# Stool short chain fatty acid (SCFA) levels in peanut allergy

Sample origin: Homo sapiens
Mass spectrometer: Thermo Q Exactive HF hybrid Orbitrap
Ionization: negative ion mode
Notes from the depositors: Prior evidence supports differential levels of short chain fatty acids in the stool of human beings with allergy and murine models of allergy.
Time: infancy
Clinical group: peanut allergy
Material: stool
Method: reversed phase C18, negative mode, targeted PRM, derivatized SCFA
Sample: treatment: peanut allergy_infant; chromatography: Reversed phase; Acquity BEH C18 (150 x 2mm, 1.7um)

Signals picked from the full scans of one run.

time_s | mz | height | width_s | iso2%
348 | 196.063 | 1.6e5 | 4 | -
348 | 197.026 | 2.6e5 | 2 | -
348 | 292.946 | 7.9e4 | 9 | -
348 | 241.066 | 3.8e4 | 4 | -
348 | 293.954 | 3.5e4 | 6 | -
348 | 332.056 | 1.2e5 | 2 | -
349 | 305.064 | 3.6e4 | 2 | -
350 | 197.027 | 8.0e4 | 2 | -
350 | 240.929 | 4.4e4 | 228 | -
350 | 194.009 | 1.4e5 | 2 | -
350 | 178.815 | 3.4e4 | 95 | -
351 | 238.932 | 1.2e5 | 64 | -
351 | 197.043 | 4.9e4 | 68 | -
353 | 190.928 | 1.8e5 | 133 | -
353 | 197.902 | 5.6e4 | 74 | -
353 | 275.919 | 8.4e4 | 67 | -
358 | 205.839 | 5.3e4 | 62 | -
358 | 207.836 | 5.0e4 | 62 | -
358 | 215.868 | 5.3e4 | 62 | -
358 | 217.865 | 3.2e4 | 62 | -
361 | 293.126 | 1.3e5 | 3 | -
361 | 356.122 | 5.4e4 | 3 | -
361 | 329.102 | 3.3e4 | 3 | -
367 | 266.078 | 8.3e4 | 3 | -
367 | 233.954 | 1.8e5 | 3 | 9
369 | 389.124 | 6.4e4 | 3 | 34
369 | 353.147 | 4.0e5 | 3 | 2
369 | 421.135 | 3.4e4 | 3 | -
369 | 416.143 | 3.8e4 | 3 | -
370 | 154.014 | 7.4e4 | 4 | -
372 | 171.066 | 7.9e4 | 53 | -
372 | 321.114 | 4.3e4 | 2 | -
372 | 419.013 | 4.3e4 | 2 | 75
374 | 238.083 | 5.2e4 | 3 | -
374 | 487.238 | 3.3e4 | 3 | -
376 | 238.932 | 1.1e5 | 60 | -
380 | 284.142 | 5.5e4 | 3 | -
381 | 279.110 | 4.8e4 | 4 | -
382 | 173.081 | 4.7e4 | 92 | -
384 | 215.010 | 7.6e4 | 2 | -
385 | 252.026 | 8.2e4 | 6 | -
388 | 292.058 | 9.8e4 | 3 | -
390 | 264.063 | 1.6e5 | 3 | -
392 | 252.099 | 3.6e4 | 4 | -
398 | 238.083 | 8.0e4 | 3 | -
399 | 215.010 | 4.8e4 | 4 | -
400 | 252.099 | 4.3e4 | 4 | -
407 | 292.131 | 5.5e4 | 3 | -
408 | 187.097 | 1.4e5 | 25 | -
408 | 319.105 | 3.7e4 | 3 | -
409 | 307.141 | 8.0e4 | 3 | -
410 | 370.137 | 3.3e4 | 3 | -
410 | 357.121 | 3.7e4 | 3 | -
411 | 252.063 | 7.2e4 | 5 | -
412 | 206.057 | 9.6e4 | 3 | -
414 | 325.118 | 4.2e4 | 3 | -
415 | 327.097 | 1.4e5 | 5 | -
415 | 229.108 | 4.6e4 | 34 | -
415 | 276.100 | 1.2e6 | 5 | -
415 | 309.995 | 2.6e5 | 6 | 59
415 | 164.926 | 1.8e5 | 145 | -
415 | 178.977 | 1.7e5 | 76 | -
415 | 311.003 | 8.4e4 | 4 | -
415 | 343.167 | 8.0e4 | 4 | -
415 | 347.998 | 4.6e4 | 4 | -
415 | 345.183 | 3.6e4 | 3 | -
415 | 153.052 | 3.3e4 | 3 | -
416 | 213.104 | 7.1e7 | 4 | 1
416 | 249.081 | 5.9e6 | 5 | 33
416 | 259.110 | 6.4e5 | 4 | -
416 | 207.931 | 5.6e5 | 77 | -
416 | 281.092 | 3.4e5 | 4 | -
416 | 463.193 | 2.3e5 | 3 | 27
416 | 311.081 | 1.9e5 | 4 | -
416 | 170.944 | 1.0e5 | 70 | -
416 | 315.030 | 6.8e4 | 5 | -
416 | 250.078 | 6.5e4 | 5 | -
416 | 311.072 | 6.1e4 | 4 | -
416 | 170.098 | 4.9e4 | 4 | -
416 | 324.084 | 4.0e4 | 5 | -
416 | 214.101 | 7.5e5 | 5 | -
416 | 427.216 | 4.8e5 | 3 | -
416 | 426.015 | 2.2e5 | 4 | -
416 | 358.027 | 1.7e5 | 5 | -
416 | 303.136 | 7.9e4 | 4 | -
416 | 209.079 | 4.1e4 | 2 | -
416 | 212.098 | 2.0e6 | 5 | -
416 | 198.936 | 2.9e5 | 2 | -
416 | 248.075 | 1.8e5 | 5 | -
416 | 250.072 | 6.9e4 | 4 | -
416 | 313.001 | 4.2e4 | 5 | -
416 | 313.990 | 3.5e4 | 6 | -
416 | 197.109 | 3.3e4 | 5 | -
417 | 205.936 | 5.0e4 | 75 | -
417 | 152.978 | 1.1e5 | 133 | -
417 | 241.054 | 8.4e4 | 25 | -
417 | 264.935 | 4.2e4 | 3 | -
417 | 422.185 | 1.7e5 | 3 | -
417 | 178.948 | 4.6e4 | 140 | -
418 | 458.161 | 7.6e4 | 3 | -
